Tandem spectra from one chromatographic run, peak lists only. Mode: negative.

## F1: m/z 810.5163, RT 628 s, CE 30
DOMINANT	596.3928

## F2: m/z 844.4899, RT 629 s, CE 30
DOMINANT	100.9333 130.9435
TRACE	809.5868

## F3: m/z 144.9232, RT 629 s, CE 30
DOMINANT	100.9328

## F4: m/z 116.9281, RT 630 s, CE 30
DOMINANT	100.9256

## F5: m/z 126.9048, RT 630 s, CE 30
DOMINANT	126.9049

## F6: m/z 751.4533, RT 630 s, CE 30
DOMINANT	277.2164 713.5464
MAJOR	533.4846 683.4716
MINOR	430.6718

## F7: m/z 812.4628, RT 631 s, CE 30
DOMINANT	776.4418 812.4628
MAJOR	116.9270

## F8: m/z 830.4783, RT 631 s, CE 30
DOMINANT	116.9280

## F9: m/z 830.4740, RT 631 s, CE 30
DOMINANT	116.9277

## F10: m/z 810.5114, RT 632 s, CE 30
DOMINANT	689.5336

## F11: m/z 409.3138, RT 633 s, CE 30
DOMINANT	409.3127
MINOR	335.2400

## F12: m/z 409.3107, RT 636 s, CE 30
DOMINANT	409.3118
MINOR	335.2389

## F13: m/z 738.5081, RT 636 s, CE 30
DOMINANT	279.2322
MAJOR	738.5094

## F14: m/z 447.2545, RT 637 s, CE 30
DOMINANT	279.2339

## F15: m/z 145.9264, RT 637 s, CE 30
DOMINANT	100.9262

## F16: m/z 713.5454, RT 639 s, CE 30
DOMINANT	533.4807

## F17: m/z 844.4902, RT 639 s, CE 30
DOMINANT	130.9440
MAJOR	100.9343
MINOR	457.6994

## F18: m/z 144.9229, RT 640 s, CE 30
DOMINANT	100.9329
MAJOR	128.1633

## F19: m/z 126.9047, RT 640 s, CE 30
DOMINANT	126.9049

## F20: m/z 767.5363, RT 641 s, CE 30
DOMINANT	767.5323

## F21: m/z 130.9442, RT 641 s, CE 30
DOMINANT	100.9334

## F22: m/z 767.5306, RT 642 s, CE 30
DOMINANT	767.5322

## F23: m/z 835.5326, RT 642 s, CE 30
DOMINANT	835.5230
MAJOR	767.5299

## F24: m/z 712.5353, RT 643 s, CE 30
DOMINANT	625.2106 712.5322

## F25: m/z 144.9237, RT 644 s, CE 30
DOMINANT	100.9332

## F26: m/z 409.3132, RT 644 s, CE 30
DOMINANT	409.3123
MINOR	202.6694

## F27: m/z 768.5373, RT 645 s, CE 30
DOMINANT	768.5368
MAJOR	256.2388

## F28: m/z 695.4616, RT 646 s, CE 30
DOMINANT	152.9961 279.2331
MAJOR	277.2176 281.2365 415.2258
MINOR	433.2213

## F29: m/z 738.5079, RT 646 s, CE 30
DOMINANT	279.2340 738.5106

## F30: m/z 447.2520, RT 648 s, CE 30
DOMINANT	279.2334

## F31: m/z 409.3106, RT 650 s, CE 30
DOMINANT	409.3116
MINOR	335.2394

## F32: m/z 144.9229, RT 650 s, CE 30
DOMINANT	100.9329

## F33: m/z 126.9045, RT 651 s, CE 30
DOMINANT	126.9048

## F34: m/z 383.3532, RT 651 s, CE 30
DOMINANT	337.3497

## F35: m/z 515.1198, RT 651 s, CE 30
DOMINANT	515.3499

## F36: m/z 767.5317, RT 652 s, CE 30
DOMINANT	767.5321
MINOR	279.2325

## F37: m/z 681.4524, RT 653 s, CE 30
DOMINANT	275.1999

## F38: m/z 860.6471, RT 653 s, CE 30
DOMINANT	814.6401

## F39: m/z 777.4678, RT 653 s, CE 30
DOMINANT	279.2324
MAJOR	709.4777

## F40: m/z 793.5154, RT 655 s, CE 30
DOMINANT	793.5168

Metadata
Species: Ipomoea batatas
Acquired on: Shimadzu LCMS-9030
Extract: 80% methanol
Strain: Atacama
Method: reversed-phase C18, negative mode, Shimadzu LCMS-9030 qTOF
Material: leaves
Sample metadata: number: 3
Dataset: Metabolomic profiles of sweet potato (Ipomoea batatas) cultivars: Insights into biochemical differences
